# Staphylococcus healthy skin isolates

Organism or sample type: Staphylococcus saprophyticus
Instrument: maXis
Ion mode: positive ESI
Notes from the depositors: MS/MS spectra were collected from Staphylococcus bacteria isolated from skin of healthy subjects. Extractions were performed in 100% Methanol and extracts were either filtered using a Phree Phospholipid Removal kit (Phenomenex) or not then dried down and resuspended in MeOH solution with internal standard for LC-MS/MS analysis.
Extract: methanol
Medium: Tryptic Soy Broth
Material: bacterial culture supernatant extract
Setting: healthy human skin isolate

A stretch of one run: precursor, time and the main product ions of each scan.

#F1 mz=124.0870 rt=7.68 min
MZ <- c(123.056, 123.091, 124.009, 124.088)
I <- c(11, 15, 12, 100)

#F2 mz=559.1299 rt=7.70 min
MZ <- c(164.926, 204.888, 211.152, 224.059, 226.059, 268.974, 270.971, 274.940, 279.859, 284.810, 287.020, 288.013, 298.801, 299.028, 299.078, 299.110, 301.064, 308.272, 317.798, 319.975, 356.075, 357.073, 359.077, 369.327, 372.079, 373.100, 374.084, 375.082, 376.085, 383.263, 386.821, 429.080, 432.090, 499.781, 557.596, 559.132)
I <- c(6, 7, 6, 5, 5, 4, 3, 5, 5, 5, 7, 4, 5, 6, 7, 5, 8, 4, 5, 6, 5, 10, 4, 6, 10, 4, 3, 10, 4, 3, 3, 4, 4, 5, 4, 100)

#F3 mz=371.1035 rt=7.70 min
MZ <- c(134.098, 162.909, 190.895, 268.975, 279.979, 283.027, 285.018, 339.042, 355.071, 355.319, 356.074, 357.085, 358.160, 369.373)
I <- c(15, 8, 13, 6, 11, 12, 17, 15, 100, 12, 15, 15, 3, 6)

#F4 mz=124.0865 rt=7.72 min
MZ <- c(123.089, 123.118, 124.033, 124.060, 124.086)
I <- c(14, 15, 10, 22, 100)

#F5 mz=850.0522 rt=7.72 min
MZ <- c(199.059, 236.957, 248.879, 251.915, 254.807, 263.089, 281.838, 291.932, 293.934, 317.935, 317.965, 335.150, 354.267, 359.943, 388.998, 418.463, 441.970, 453.166, 460.987, 479.710, 515.955, 523.954, 543.884, 563.952, 585.964, 655.964, 657.981, 675.993, 676.977, 807.661, 807.881, 807.981, 808.019, 809.026, 810.114, 850.052)
I <- c(16, 20, 14, 16, 11, 17, 17, 11, 14, 12, 15, 14, 20, 26, 14, 12, 21, 9, 12, 16, 11, 9, 10, 18, 8, 9, 9, 47, 15, 15, 10, 60, 100, 20, 8, 48)

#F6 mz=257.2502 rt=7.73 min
MZ <- c(97.104, 101.058, 185.192, 257.253)
I <- c(21, 15, 21, 100)

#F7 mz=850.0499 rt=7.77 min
MZ <- c(236.958, 287.137, 295.929, 299.928, 317.917, 318.919, 357.055, 370.979, 371.969, 392.447, 395.159, 471.940, 482.032, 543.957, 563.988, 655.880, 675.967, 678.960, 679.982, 804.984, 807.262, 808.005, 809.008, 809.999, 812.302, 817.020, 850.049)
I <- c(11, 16, 9, 19, 8, 12, 9, 9, 9, 3, 5, 10, 12, 11, 14, 7, 7, 8, 5, 7, 10, 100, 26, 12, 7, 8, 28)

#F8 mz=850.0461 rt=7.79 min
MZ <- c(226.958, 227.919, 249.912, 278.835, 286.020, 291.223, 297.879, 298.941, 299.908, 314.720, 318.927, 319.923, 327.995, 389.934, 411.902, 449.970, 471.912, 490.013, 515.044, 518.846, 544.939, 544.978, 554.146, 563.952, 583.945, 655.960, 675.933, 675.971, 676.963, 735.510, 807.770, 807.849, 807.997, 808.965, 809.040, 850.047)
I <- c(12, 23, 11, 17, 14, 15, 18, 9, 12, 14, 8, 20, 11, 10, 12, 15, 12, 8, 15, 11, 7, 9, 8, 11, 9, 11, 11, 21, 16, 8, 12, 10, 100, 20, 8, 60)

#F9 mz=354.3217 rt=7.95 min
MZ <- c(109.099, 137.057, 139.143, 142.949, 149.100, 151.151, 196.845, 293.169, 313.293, 314.293, 330.324, 331.301, 332.136, 332.303, 354.319)
I <- c(18, 20, 23, 18, 12, 21, 14, 16, 19, 6, 8, 78, 11, 48, 100)

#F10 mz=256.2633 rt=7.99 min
MZ <- c(84.079, 97.090, 141.976, 144.139, 251.911, 256.267)
I <- c(9, 10, 9, 7, 7, 100)

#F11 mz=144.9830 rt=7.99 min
MZ <- c(103.963, 104.956, 121.971, 123.956, 144.981)
I <- c(18, 10, 62, 8, 100)

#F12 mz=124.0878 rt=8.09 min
MZ <- c(82.946, 97.081, 106.076, 124.089)
I <- c(9, 7, 7, 100)

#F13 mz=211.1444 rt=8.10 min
MZ <- c(85.041, 98.062, 114.096, 153.128, 184.149, 211.147)
I <- c(13, 13, 10, 15, 14, 100)

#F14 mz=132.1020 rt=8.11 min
MZ <- c(86.097, 132.104)
I <- c(20, 100)

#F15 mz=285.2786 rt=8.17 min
MZ <- c(97.068, 115.076, 125.134, 199.150, 225.882, 229.217, 279.909, 281.922)
I <- c(44, 55, 100, 75, 73, 86, 37, 69)

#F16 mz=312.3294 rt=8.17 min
MZ <- c(136.864, 162.907, 270.254, 270.295, 281.935, 310.318)
I <- c(38, 64, 68, 100, 22, 88)

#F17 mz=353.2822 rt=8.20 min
MZ <- c(131.085, 181.088, 247.239, 265.233, 268.993, 331.305, 349.832, 350.149, 351.213)
I <- c(40, 69, 51, 67, 43, 100, 17, 13, 43)

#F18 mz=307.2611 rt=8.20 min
MZ <- c(97.107, 124.086)
I <- c(100, 62)

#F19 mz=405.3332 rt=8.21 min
MZ <- c(113.098, 138.890, 195.130, 197.079, 211.153, 349.180, 360.304)
I <- c(75, 16, 100, 69, 57, 91, 87)

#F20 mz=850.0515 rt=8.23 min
MZ <- c(175.989, 227.897, 227.924, 229.934, 243.941, 245.933, 247.908, 248.916, 256.965, 269.926, 274.960, 276.953, 286.029, 319.892, 321.885, 360.913, 431.923, 449.969, 452.929, 479.958, 543.897, 543.955, 551.968, 563.963, 583.960, 655.976, 675.980, 693.990, 695.005, 769.580, 807.902, 807.996, 808.837, 808.983, 810.001, 850.054)
I <- c(4, 4, 7, 7, 3, 7, 3, 9, 5, 3, 3, 5, 4, 5, 4, 4, 4, 3, 4, 3, 3, 5, 4, 7, 7, 6, 16, 3, 3, 5, 6, 100, 5, 13, 3, 44)

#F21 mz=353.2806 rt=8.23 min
MZ <- c(81.026, 117.056, 203.135, 216.910, 222.040, 251.171, 285.014, 286.010, 312.194, 317.267, 330.326, 331.314, 332.248, 337.303, 351.173, 351.246, 353.280)
I <- c(7, 8, 8, 5, 7, 5, 4, 4, 11, 6, 5, 9, 6, 6, 8, 7, 100)

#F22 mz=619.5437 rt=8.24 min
MZ <- c(132.105, 191.067, 209.960, 245.954, 247.882, 251.087, 253.184, 256.807, 258.986, 267.955, 274.927, 286.836, 287.947, 288.930, 290.929, 299.071, 311.978, 319.038, 319.190, 329.952, 331.956, 341.044, 352.867, 374.065, 374.975, 393.984, 415.924, 455.968, 477.924, 478.944, 539.982, 558.014, 573.370, 590.512, 617.364, 619.535)
I <- c(97, 87, 82, 100, 70, 51, 18, 48, 54, 63, 20, 38, 51, 58, 28, 44, 42, 45, 82, 55, 42, 61, 75, 49, 56, 79, 48, 32, 73, 56, 65, 46, 41, 32, 42, 65)

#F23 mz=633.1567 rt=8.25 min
MZ <- c(211.060, 225.040, 226.042, 226.249, 243.067, 265.008, 285.005, 303.051, 330.262, 331.183, 338.925, 347.975, 349.791, 357.046, 359.990, 371.112, 373.099, 384.774, 447.101, 469.328, 594.458, 630.415, 631.382, 633.150)
I <- c(7, 16, 15, 4, 18, 17, 19, 15, 13, 11, 12, 17, 16, 14, 13, 15, 21, 12, 29, 8, 13, 16, 12, 100)

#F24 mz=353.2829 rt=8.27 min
MZ <- c(75.017, 97.101, 142.954, 163.113, 183.161, 196.106, 208.089, 233.119, 290.814, 313.284, 324.183, 331.298, 332.298, 335.192, 351.176, 351.219, 351.287, 353.288)
I <- c(13, 33, 25, 18, 22, 14, 20, 19, 14, 10, 19, 100, 25, 17, 15, 13, 13, 59)

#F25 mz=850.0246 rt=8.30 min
MZ <- c(125.130, 181.016, 225.919, 226.016, 237.151, 246.933, 270.228, 271.921, 297.931, 299.927, 317.987, 330.220, 333.042, 343.806, 361.142, 411.947, 429.942, 441.997, 449.979, 472.718, 523.961, 543.939, 544.962, 635.838, 663.057, 675.985, 676.943, 699.753, 766.962, 807.783, 807.828, 807.998, 808.930, 809.018, 809.917, 810.022)
I <- c(10, 11, 7, 16, 6, 14, 12, 13, 13, 20, 7, 14, 8, 12, 13, 8, 8, 12, 10, 9, 10, 9, 6, 11, 10, 13, 10, 6, 8, 10, 16, 100, 10, 20, 9, 13)

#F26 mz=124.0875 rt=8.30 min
MZ <- c(116.975, 124.085)
I <- c(16, 100)

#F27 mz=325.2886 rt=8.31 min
MZ <- c(80.952, 87.070, 115.077, 177.162, 237.114, 255.244, 267.227, 267.259, 285.286, 291.260, 303.300, 323.236, 325.292)
I <- c(8, 15, 15, 15, 14, 9, 16, 11, 54, 10, 22, 9, 100)

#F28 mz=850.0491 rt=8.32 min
MZ <- c(175.988, 219.170, 245.937, 248.921, 250.056, 254.962, 267.077, 281.956, 296.047, 297.934, 299.923, 319.934, 340.929, 358.733, 411.958, 451.950, 469.966, 476.895, 501.001, 513.981, 524.846, 563.962, 584.019, 598.467, 629.964, 635.976, 655.846, 655.916, 675.993, 676.933, 685.425, 691.415, 807.997, 808.850, 808.980, 850.060)
I <- c(12, 14, 12, 10, 15, 9, 10, 13, 12, 9, 27, 12, 15, 13, 14, 10, 12, 12, 9, 11, 10, 9, 10, 15, 11, 12, 11, 11, 18, 15, 14, 12, 100, 10, 13, 44)

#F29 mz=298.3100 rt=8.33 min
MZ <- c(97.107, 229.153, 239.232, 252.881, 257.250, 280.038, 281.177, 298.314)
I <- c(5, 14, 10, 21, 13, 15, 4, 100)

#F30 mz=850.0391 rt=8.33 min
MZ <- c(190.900, 230.935, 249.000, 254.970, 258.978, 277.010, 284.823, 317.932, 319.953, 355.876, 371.104, 385.305, 391.954, 416.934, 429.924, 471.940, 480.985, 523.963, 543.955, 548.973, 552.005, 563.816, 563.947, 563.993, 577.448, 607.931, 628.238, 655.982, 675.962, 695.995, 726.103, 731.344, 807.975, 808.021, 808.996, 819.606)
I <- c(18, 12, 9, 13, 18, 18, 13, 12, 20, 13, 13, 15, 11, 14, 13, 12, 15, 14, 17, 15, 11, 15, 14, 21, 13, 11, 13, 35, 14, 14, 10, 14, 94, 100, 59, 13)
